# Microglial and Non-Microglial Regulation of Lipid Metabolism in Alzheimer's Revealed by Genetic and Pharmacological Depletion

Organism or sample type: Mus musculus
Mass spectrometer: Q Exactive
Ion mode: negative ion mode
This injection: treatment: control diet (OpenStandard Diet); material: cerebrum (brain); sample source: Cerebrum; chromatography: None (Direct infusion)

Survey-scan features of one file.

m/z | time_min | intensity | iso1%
765.565 | 3.44 | 3.1e4 | -
793.435 | 3.44 | 3.1e4 | -
886.605 | 3.44 | 3.1e4 | 59
797.530 | 3.44 | 3.1e4 | -
770.950 | 3.44 | 3.1e4 | -
860.590 | 3.44 | 3.0e4 | 58
887.476 | 3.44 | 3.0e4 | -
770.525 | 3.44 | 3.0e4 | -
844.560 | 3.44 | 3.0e4 | -
876.427 | 3.44 | 3.0e4 | -
571.346 | 3.44 | 2.9e4 | -
767.935 | 3.44 | 2.9e4 | -
575.442 | 3.44 | 2.8e4 | -
760.484 | 3.44 | 2.8e4 | 88
726.438 | 3.44 | 2.8e4 | -
844.641 | 3.44 | 2.8e4 | -
716.521 | 3.44 | 2.8e4 | -
800.541 | 3.44 | 2.8e4 | -
741.378 | 3.44 | 2.7e4 | -
756.934 | 3.44 | 2.7e4 | -
990.921 | 3.44 | 2.7e4 | -
779.561 | 3.44 | 2.6e4 | -
806.543 | 3.44 | 2.6e4 | -
747.477 | 3.44 | 2.6e4 | 85
800.930 | 3.44 | 2.5e4 | -
586.495 | 3.44 | 2.5e4 | -
603.250 | 3.44 | 2.5e4 | -
861.546 | 3.44 | 2.5e4 | -
830.531 | 3.44 | 2.5e4 | -
587.305 | 3.44 | 2.5e4 | -
859.426 | 3.44 | 2.5e4 | -
599.378 | 3.44 | 2.5e4 | -
909.423 | 3.44 | 2.5e4 | 104
836.941 | 3.44 | 2.4e4 | -
772.484 | 3.44 | 2.4e4 | 84
641.424 | 3.44 | 2.4e4 | -
683.470 | 3.44 | 2.4e4 | -
842.587 | 3.44 | 2.4e4 | -
832.605 | 3.44 | 2.4e4 | 77
758.531 | 3.44 | 2.4e4 | -
860.635 | 3.44 | 2.3e4 | -
843.431 | 3.44 | 2.3e4 | -
802.956 | 3.44 | 2.3e4 | -
862.651 | 3.44 | 2.3e4 | -
736.391 | 3.44 | 2.3e4 | -
836.575 | 3.44 | 2.3e4 | -
852.573 | 3.44 | 2.3e4 | -
658.938 | 3.44 | 2.2e4 | -
826.558 | 3.44 | 2.2e4 | -
553.185 | 3.44 | 2.1e4 | -
893.426 | 3.44 | 2.1e4 | -
613.393 | 3.44 | 2.1e4 | -
721.519 | 3.44 | 2.1e4 | -
974.915 | 3.44 | 2.1e4 | -
892.615 | 3.44 | 2.0e4 | -
780.948 | 3.44 | 2.0e4 | -
551.954 | 3.44 | 1.9e4 | -
697.487 | 3.44 | 1.9e4 | -
944.801 | 3.44 | 1.9e4 | -
668.961 | 3.44 | 1.9e4 | -
886.938 | 3.44 | 1.9e4 | -
720.469 | 3.44 | 1.9e4 | -
883.924 | 3.44 | 1.8e4 | -
942.419 | 3.44 | 1.7e4 | 86
933.919 | 3.44 | 1.7e4 | -
759.433 | 3.44 | 1.7e4 | -
613.278 | 3.44 | 1.6e4 | -
983.917 | 3.44 | 1.6e4 | -
796.510 | 3.44 | 1.6e4 | -
841.498 | 3.44 | 1.6e4 | -
686.855 | 3.44 | 1.6e4 | -
595.231 | 3.44 | 1.5e4 | -
581.432 | 3.44 | 1.4e4 | -
820.948 | 3.44 | 1.4e4 | -
685.487 | 3.44 | 1.4e4 | -
658.380 | 3.45 | 5.5e4 | 42
938.830 | 3.45 | 5.3e4 | -
876.933 | 3.45 | 5.2e4 | -
975.918 | 3.45 | 5.1e4 | -
560.452 | 3.45 | 4.6e4 | -
584.949 | 3.45 | 4.3e4 | -
790.936 | 3.45 | 4.2e4 | 37
722.450 | 3.45 | 4.1e4 | -
982.862 | 3.45 | 3.9e4 | -
676.441 | 3.45 | 3.5e4 | -
757.383 | 3.45 | 3.4e4 | -
959.420 | 3.45 | 3.2e4 | -
699.494 | 3.45 | 3.0e4 | -
853.844 | 3.45 | 3.0e4 | -
723.494 | 3.45 | 3.0e4 | -
634.946 | 3.45 | 2.9e4 | -
768.954 | 3.45 | 2.9e4 | -
691.526 | 3.45 | 2.8e4 | -
750.934 | 3.45 | 2.6e4 | -
650.941 | 3.45 | 2.6e4 | -
926.424 | 3.45 | 2.6e4 | -
809.429 | 3.45 | 2.5e4 | 154
804.952 | 3.45 | 2.5e4 | -
650.401 | 3.45 | 2.4e4 | -
844.944 | 3.45 | 2.3e4 | -
896.979 | 3.45 | 2.3e4 | -
558.953 | 3.45 | 2.3e4 | -
720.400 | 3.45 | 2.2e4 | -
850.927 | 3.45 | 2.2e4 | -
976.421 | 3.45 | 2.1e4 | -
760.439 | 3.45 | 2.1e4 | -
728.375 | 3.45 | 2.0e4 | -
902.950 | 3.45 | 2.0e4 | -
601.950 | 3.45 | 2.0e4 | -
787.852 | 3.45 | 2.0e4 | -
649.277 | 3.45 | 2.0e4 | -
588.678 | 3.45 | 1.9e4 | -
552.191 | 3.45 | 1.9e4 | -
614.462 | 3.45 | 1.9e4 | -
575.465 | 3.45 | 1.8e4 | -
840.932 | 3.45 | 1.8e4 | -
950.919 | 3.45 | 1.6e4 | -
792.951 | 3.45 | 1.5e4 | -
606.738 | 3.45 | 9.1e3 | -
846.525 | 3.46 | 1.5e4 | -
926.870 | 3.46 | 8.8e3 | -
624.299 | 3.46 | 8.2e3 | -
704.958 | 3.47 | 9.0e3 | -
666.694 | 3.47 | 8.7e3 | -
892.423 | 3.50 | 9.6e3 | -
836.577 | 3.51 | 1.0e4 | -
857.928 | 3.51 | 8.2e3 | -
844.602 | 3.51 | 6.7e3 | -
734.938 | 3.52 | 1.1e4 | -
824.958 | 3.52 | 1.0e4 | -
890.949 | 3.52 | 9.5e3 | -
888.847 | 3.52 | 9.0e3 | -
558.809 | 3.52 | 7.5e3 | -
835.622 | 3.52 | 7.2e3 | -
721.519 | 3.52 | 6.6e3 | -
908.940 | 3.52 | 1.1e4 | -
867.928 | 3.52 | 9.1e3 | -
950.920 | 3.52 | 7.8e3 | -
668.443 | 3.52 | 7.5e3 | -
840.952 | 3.52 | 6.5e3 | -
845.644 | 3.58 | 7.2e3 | -
977.930 | 3.58 | 6.6e3 | -
653.305 | 3.58 | 8.2e3 | -
825.452 | 3.59 | 1.1e4 | -
880.509 | 3.59 | 9.1e3 | -
859.426 | 3.60 | 2.0e4 | -
633.323 | 3.60 | 1.6e4 | -
846.525 | 3.60 | 1.2e4 | -
943.424 | 3.60 | 1.2e4 | -
594.237 | 3.60 | 1.1e4 | -
597.435 | 3.60 | 7.9e3 | -
890.637 | 3.63 | 5.5e4 | -
726.541 | 3.63 | 4.9e4 | -
769.532 | 3.63 | 3.5e4 | -
812.541 | 3.63 | 3.4e4 | -
764.522 | 3.63 | 3.1e4 | -
769.500 | 3.63 | 3.0e4 | -
833.550 | 3.63 | 2.9e4 | -
664.346 | 3.63 | 2.7e4 | -
770.526 | 3.63 | 2.7e4 | -
749.992 | 3.63 | 2.6e4 | 86
844.560 | 3.63 | 2.6e4 | -
817.576 | 3.63 | 2.6e4 | -
742.536 | 3.63 | 2.5e4 | -
575.442 | 3.63 | 2.3e4 | -
920.940 | 3.63 | 2.0e4 | -
724.985 | 3.63 | 1.8e4 | 98
580.646 | 3.63 | 1.8e4 | -
747.476 | 3.63 | 1.7e4 | -
738.957 | 3.63 | 1.7e4 | -
856.508 | 3.63 | 1.5e4 | -
578.649 | 3.63 | 1.4e4 | -
838.538 | 3.63 | 1.4e4 | -
774.526 | 3.63 | 1.4e4 | -
944.802 | 3.63 | 1.3e4 | -
601.258 | 3.63 | 1.3e4 | -
585.471 | 3.63 | 1.3e4 | -
627.450 | 3.63 | 1.2e4 | -
974.914 | 3.63 | 1.2e4 | -
830.589 | 3.63 | 1.1e4 | -
863.608 | 3.63 | 1.1e4 | -
860.542 | 3.63 | 1.1e4 | -
796.444 | 3.63 | 1.1e4 | -
854.588 | 3.63 | 1.1e4 | -
760.945 | 3.64 | 4.9e4 | -
711.435 | 3.64 | 4.5e4 | -
748.520 | 3.64 | 4.3e4 | -
810.942 | 3.64 | 3.9e4 | -
906.631 | 3.64 | 3.8e4 | -
941.917 | 3.64 | 3.4e4 | -
962.970 | 3.64 | 3.2e4 | -
691.943 | 3.64 | 3.0e4 | -
736.483 | 3.64 | 2.9e4 | -
684.943 | 3.64 | 2.8e4 | -
776.435 | 3.64 | 2.7e4 | -
670.459 | 3.64 | 2.5e4 | -
984.812 | 3.64 | 2.4e4 | -
558.953 | 3.64 | 2.1e4 | -
658.938 | 3.64 | 1.8e4 | -
568.437 | 3.64 | 1.7e4 | -
